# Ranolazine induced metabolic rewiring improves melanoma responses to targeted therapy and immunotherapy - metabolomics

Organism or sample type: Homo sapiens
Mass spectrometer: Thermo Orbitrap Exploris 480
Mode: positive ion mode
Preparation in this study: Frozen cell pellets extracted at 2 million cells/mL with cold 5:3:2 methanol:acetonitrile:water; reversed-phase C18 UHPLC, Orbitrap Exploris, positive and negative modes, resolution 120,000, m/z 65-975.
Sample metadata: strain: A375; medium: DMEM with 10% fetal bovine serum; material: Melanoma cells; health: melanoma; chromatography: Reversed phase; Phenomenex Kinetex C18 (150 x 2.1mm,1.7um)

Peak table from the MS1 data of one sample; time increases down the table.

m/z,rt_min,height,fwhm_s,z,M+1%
123.079,2.43,6.2e5,3,-,-
401.287,2.43,4.8e5,1,1,23
95.061,2.43,3.8e5,1,-,-
122.071,2.43,3.4e5,4,-,-
125.090,2.43,2.2e5,1,-,-
115.087,2.43,1.4e5,2,-,-
115.050,2.43,1.3e5,2,-,-
154.134,2.43,1.1e5,5,-,-
119.086,2.43,1.0e5,2,-,-
154.098,2.43,8.3e4,4,-,-
120.056,2.43,7.8e4,5,-,-
379.306,2.43,7.7e4,1,-,-
102.055,2.43,5.2e4,6,-,-
195.160,2.43,4.3e4,3,-,-
86.097,2.43,4.1e4,7,-,-
90.055,2.43,4.0e4,5,-,-
189.113,2.43,3.9e4,1,-,-
311.179,2.43,3.9e4,4,-,-
352.306,2.44,6.3e5,1,1,18
357.261,2.44,3.7e5,2,1,20
335.279,2.44,2.2e5,2,-,-
502.348,2.44,5.4e4,2,-,-
390.322,2.44,6.8e5,3,1,22
308.280,2.44,4.2e5,2,1,16
373.295,2.44,3.8e5,3,1,26
313.235,2.44,3.5e5,2,1,17
294.152,2.44,1.0e5,2,-,-
234.624,2.44,9.6e4,3,-,-
411.251,2.44,6.8e4,4,-,-
529.880,2.44,5.7e4,3,2,59
291.253,2.45,2.6e5,1,1,19
527.403,2.45,1.2e5,3,2,53
112.520,2.45,8.5e4,1,-,-
480.335,2.45,7.0e4,1,-,-
255.137,2.45,4.5e4,2,-,-
787.545,2.45,4.0e4,4,-,-
400.342,2.45,6.8e4,9,-,-
536.165,2.45,4.3e4,12,-,-
269.209,2.45,4.2e4,2,-,-
128.118,2.47,8.5e5,1,-,-
126.103,2.47,7.0e5,1,-,-
123.079,2.47,6.9e5,2,-,-
97.076,2.47,6.3e5,1,-,-
163.098,2.47,5.2e5,2,-,-
122.071,2.47,4.0e5,1,-,-
95.061,2.47,3.6e5,2,-,-
101.071,2.47,3.4e5,3,-,-
138.103,2.47,2.7e5,1,-,-
136.087,2.47,2.5e5,1,-,-
98.071,2.47,2.4e5,2,-,-
70.065,2.47,2.2e5,1,-,-
149.082,2.47,2.1e5,1,-,-
96.068,2.47,2.0e5,1,-,-
135.079,2.47,1.6e5,1,-,-
556.303,2.47,1.6e5,3,1,32
109.076,2.47,1.3e5,2,-,-
96.056,2.47,1.3e5,2,-,-
700.572,2.47,1.1e5,6,1,49
82.053,2.47,9.3e4,4,-,-
121.064,2.47,9.2e4,2,-,-
108.068,2.47,7.8e4,3,-,-
664.457,2.47,7.7e4,7,-,-
558.288,2.47,7.3e4,1,-,-
722.554,2.47,6.4e4,6,-,-
200.093,2.47,4.4e4,5,-,-
245.100,2.47,3.9e4,2,-,-
408.293,2.47,1.3e5,7,-,-
68.049,2.47,7.7e4,7,-,-
371.183,2.47,5.2e4,1,-,-
209.013,2.47,4.5e4,20,-,-
143.959,2.47,4.2e4,21,-,-
810.558,2.47,3.9e4,2,-,-
427.267,2.47,7.9e4,3,-,-
505.891,2.47,4.9e4,3,-,-
722.507,2.48,8.0e4,2,1,39
87.092,2.49,7.9e5,1,-,-
128.118,2.49,6.6e5,1,-,-
97.076,2.49,4.9e5,1,-,-
111.092,2.49,4.3e5,1,-,-
112.087,2.49,3.9e5,1,-,-
153.113,2.49,3.4e5,4,-,-
122.071,2.49,2.4e5,1,-,-
101.035,2.49,2.0e5,2,-,-
90.008,2.49,1.7e5,2,-,-
125.071,2.49,1.5e5,1,-,-
131.082,2.49,1.3e5,2,-,-
505.390,2.49,1.2e5,3,-,-
742.496,2.49,5.6e4,9,1,52
409.296,2.49,5.0e4,4,-,-
126.103,2.49,4.8e5,1,-,-
184.986,2.49,4.2e5,37,-,-
101.071,2.49,4.2e5,1,-,-
107.061,2.49,1.8e5,2,-,-
84.081,2.49,1.8e5,1,-,-
129.066,2.49,1.1e5,4,-,-
227.408,2.49,1.0e5,6,-,-
315.174,2.49,9.6e4,1,-,-
678.479,2.49,7.8e4,2,1,51
399.740,2.49,4.0e4,11,-,-
441.189,2.49,3.9e4,13,-,-
